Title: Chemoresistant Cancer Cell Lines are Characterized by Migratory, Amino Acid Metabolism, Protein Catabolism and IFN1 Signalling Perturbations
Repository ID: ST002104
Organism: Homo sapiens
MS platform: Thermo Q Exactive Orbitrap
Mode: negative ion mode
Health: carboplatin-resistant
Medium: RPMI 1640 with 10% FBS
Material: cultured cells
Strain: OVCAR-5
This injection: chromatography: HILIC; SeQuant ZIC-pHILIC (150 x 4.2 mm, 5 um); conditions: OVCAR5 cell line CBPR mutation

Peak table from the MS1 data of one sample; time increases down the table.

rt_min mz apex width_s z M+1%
27.66 312.7925 3.0e5 20 - -
27.66 371.2179 2.9e5 63 - -
27.70 287.7971 5.0e5 41 - -
27.70 586.2058 2.6e5 8 - -
27.71 587.2001 7.3e5 14 1 28
27.71 473.3098 3.5e5 37 - -
27.73 535.3095 2.6e5 35 - -
27.76 136.8626 2.2e6 16 - -
27.76 585.2026 6.7e5 15 - -
27.76 138.8599 3.4e5 14 - -
27.76 565.5580 2.4e5 27 - -
27.77 89.0242 1.9e6 12 - -
27.79 591.3423 2.5e5 24 1 39
27.80 405.6587 3.4e5 31 - -
27.82 96.9353 1.5e6 7 - -
27.82 236.7585 1.4e6 16 - -
27.82 238.7560 3.3e5 12 - -
27.85 330.6620 3.6e5 14 - -
27.86 334.6571 2.6e5 12 - -
27.88 332.6593 4.2e5 13 - -
27.91 106.0408 2.6e5 8 - -
27.95 563.5596 2.5e5 24 - -
27.95 561.5617 2.3e5 31 - -
27.97 214.7976 2.3e6 19 - -
27.97 212.7998 1.6e6 19 - -
27.97 216.7951 1.4e6 18 - -
27.97 474.6275 1.2e6 27 - -
27.97 316.7258 1.0e6 35 - -
27.97 218.7928 3.7e5 17 - -
27.99 310.7327 1.6e6 35 - -
27.99 472.6294 1.2e6 27 - -
27.99 401.6628 6.3e5 31 - -
27.99 403.6606 6.1e5 32 - -
27.99 476.6254 5.7e5 28 - -
27.99 470.6314 4.3e5 29 - -
27.99 399.6652 2.6e5 25 - -
28.09 478.6234 2.7e5 21 - -
28.11 390.7260 4.7e5 50 - -
28.12 89.0242 1.8e6 19 - -
28.12 389.6909 4.7e5 40 - -
28.14 387.6930 2.2e6 42 - -
28.15 388.7281 2.5e5 44 - -
28.17 392.7244 3.0e5 30 - -
28.20 205.7999 2.5e5 6 - -
28.24 367.7291 2.3e5 43 - -
28.27 205.8055 2.9e5 21 - -
28.32 104.9517 2.9e5 37 - -
28.35 93.0343 2.3e5 10 - -
28.38 205.7982 4.5e5 5 - -
28.38 203.8009 3.6e5 5 - -
28.41 139.9174 3.0e5 4 - -
28.41 213.8630 2.5e5 67 - -
28.49 205.7944 2.3e5 5 - -
28.58 121.9306 7.7e5 84 - -
28.61 205.7939 4.5e5 5 - -
28.61 203.7967 3.6e5 5 - -
28.61 185.8851 3.0e5 51 - -
28.61 203.8651 2.9e5 9 - -
28.61 185.8354 2.4e5 5 - -
28.63 171.8712 3.8e5 81 - -
28.64 205.8676 4.6e5 5 - -
28.64 205.7995 2.9e5 9 - -
28.66 203.8499 4.1e5 27 - -
28.67 95.9514 2.7e5 58 - -
28.69 204.8476 2.5e5 81 - -
28.73 89.0242 1.5e6 4 - -
28.73 121.9495 2.3e5 79 - -
28.76 187.8486 2.9e5 78 - -
28.78 340.7285 5.2e5 89 - -
28.78 123.9287 3.7e5 69 - -
28.79 372.6985 2.9e5 64 - -
28.79 203.8697 2.8e5 15 - -
28.81 287.7619 5.1e5 63 - -
28.81 546.5021 2.5e5 20 - -
28.82 252.8149 4.2e5 69 - -
28.84 256.7998 1.7e6 99 - -
28.84 290.0126 5.0e5 96 - -
28.85 260.7959 9.9e5 79 - -
28.85 205.8479 5.7e5 42 - -
28.88 205.8580 3.3e5 25 - -
28.88 508.5609 2.2e5 29 - -
28.90 400.6519 6.7e5 83 - -
28.90 506.5632 2.3e5 30 - -
28.91 402.6497 7.2e5 80 - -
28.93 338.7301 8.0e5 81 - -
28.95 143.9186 1.0e6 119 - -
28.95 250.8168 1.0e6 86 - -
28.95 285.7641 8.4e5 48 - -
28.95 234.8491 7.1e5 58 - -
28.95 283.7660 4.8e5 57 - -
28.96 258.7980 2.2e6 95 - -
28.96 203.8185 4.6e5 8 - -
28.98 336.7324 5.2e5 61 - -
28.98 205.8056 4.4e5 68 - -
28.98 169.8732 4.2e5 87 - -
28.98 205.7938 2.4e5 20 - -
28.99 210.8630 1.6e6 135 - -
28.99 212.8613 1.4e6 142 - -
28.99 180.8640 1.2e6 87 - -
28.99 404.6481 3.1e5 44 - -
29.02 205.8646 4.2e5 16 - -
29.02 203.8665 3.5e5 16 - -
29.04 544.5040 2.7e5 51 - -
29.07 119.9513 5.0e5 83 - -
29.08 141.9204 2.2e6 144 - -
29.08 320.7197 4.8e5 69 - -
29.10 214.8589 4.3e5 107 - -
29.10 376.6948 3.8e5 80 - -
29.11 322.7180 3.6e5 67 - -
29.13 89.0242 1.5e6 6 - -
29.13 186.8715 5.2e5 83 - -
29.14 203.8499 4.8e5 9 - -
29.14 187.8390 3.8e5 9 - -
29.17 205.7996 3.9e5 25 - -
29.17 203.8025 3.5e5 14 - -
29.23 203.8081 3.9e5 68 - -
29.25 205.8161 5.7e5 68 - -
29.25 205.8580 4.1e5 13 - -
29.25 203.8597 3.1e5 67 - -
29.27 280.7949 4.2e5 127 - -
29.27 321.7834 4.1e5 31 - -
29.27 262.7945 2.3e5 45 - -
29.34 205.8579 4.0e5 6 - -
29.36 228.8288 5.5e5 126 - -
29.39 374.6967 5.2e5 39 - -
29.39 319.7854 3.3e5 32 - -
29.40 398.6545 4.4e5 99 - -
29.49 230.8274 7.2e5 125 - -
29.51 203.8499 4.7e5 16 - -
29.51 207.8501 2.4e5 8 - -
29.52 205.8690 3.6e5 13 - -
29.52 203.8706 3.3e5 10 - -
29.55 89.0242 1.6e6 19 - -
29.58 307.7256 6.3e5 133 - -
29.58 203.8021 4.2e5 8 - -
29.58 294.7095 2.7e5 17 - -
29.60 188.9034 5.2e5 98 - -
29.60 277.8363 3.9e5 18 - -
29.62 248.8191 8.3e5 102 - -
29.62 322.7727 2.4e5 6 - -
29.65 205.8479 6.2e5 43 - -
29.65 396.6579 4.9e5 65 - -
29.65 390.6650 4.0e5 70 - -
29.65 218.8277 2.4e5 8 - -
29.66 203.8141 5.6e5 149 - -
29.68 205.8646 4.1e5 35 - -
29.69 339.7494 2.4e5 25 - -
29.71 186.9053 9.7e5 115 - -
29.71 275.8377 4.5e5 62 - -
29.74 203.7965 3.2e5 15 - -
29.74 226.8403 2.6e5 47 - -
29.74 189.8369 2.5e5 105 - -
29.75 205.7936 3.0e5 16 - -
29.84 89.0242 1.7e6 13 - -
29.86 221.8619 2.2e5 19 - -
29.92 203.8669 4.1e5 8 - -
29.92 205.8056 3.4e5 25 - -
29.92 203.8082 2.9e5 25 - -
29.93 228.8388 2.5e5 60 - -
29.95 205.8479 6.3e5 22 - -
29.95 292.8009 2.8e5 17 - -
30.00 205.7993 5.7e5 7 - -
30.00 205.8578 5.4e5 7 - -
30.00 203.8597 4.3e5 6 - -
30.00 294.7089 3.2e5 7 - -
30.00 207.7968 2.5e5 10 - -
30.10 180.9342 2.2e5 66 - -
30.15 317.7706 2.2e5 17 - -
30.21 89.0242 1.5e6 11 - -
30.30 139.9173 2.8e5 6 - -
30.31 239.8187 2.6e5 63 - -
30.36 406.7009 2.4e5 59 - -
30.39 89.0242 1.5e6 12 - -
30.42 203.8696 4.3e5 32 - -
30.42 319.7600 2.3e5 32 - -
30.47 288.1565 2.7e5 27 - -
30.47 292.8009 2.5e5 5 - -
30.50 205.8580 3.2e5 26 - -
30.50 205.7997 3.0e5 22 - -
30.50 203.8023 3.0e5 18 - -
30.50 203.8598 2.6e5 22 - -
30.50 294.7095 2.3e5 14 - -
30.51 89.0242 1.5e6 4 - -
30.59 89.0242 1.5e6 10 - -
30.60 287.7619 2.5e5 18 - -
30.63 203.8186 3.5e5 62 - -
30.65 205.8055 2.8e5 7 - -
30.69 292.8008 2.8e5 13 - -
30.72 188.8696 2.4e5 59 - -
30.78 315.7313 2.8e5 5 - -
30.81 89.0242 1.7e6 8 - -
30.87 205.8656 4.0e5 7 - -
30.87 203.8683 3.9e5 15 - -
30.89 89.0244 1.3e6 7 - -
31.00 205.8669 3.5e5 9 - -
31.06 205.8056 2.8e5 10 - -
31.12 89.0242 1.4e6 5 - -
31.12 205.8479 5.0e5 8 - -
31.18 203.8029 2.8e5 16 - -
31.19 296.7973 2.6e5 6 - -
31.21 294.7994 4.0e5 17 - -
31.21 404.7024 2.4e5 134 - -
31.22 292.8009 2.9e5 14 - -
31.24 235.1698 3.0e5 5 - -
31.29 89.0242 1.5e6 8 - -
31.50 372.7336 2.2e5 44 - -
31.51 296.7973 2.5e5 13 - -
31.59 205.8055 3.0e5 24 - -
31.62 89.0242 1.5e6 8 - -
31.71 414.6244 2.6e5 11 - -
31.82 89.0242 1.7e6 11 1 7
31.82 203.8028 2.8e5 16 - -
31.82 294.7097 2.5e5 11 - -
31.83 205.8671 5.9e5 30 - -
31.83 203.8689 5.0e5 38 - -
31.83 294.8284 2.6e5 5 - -
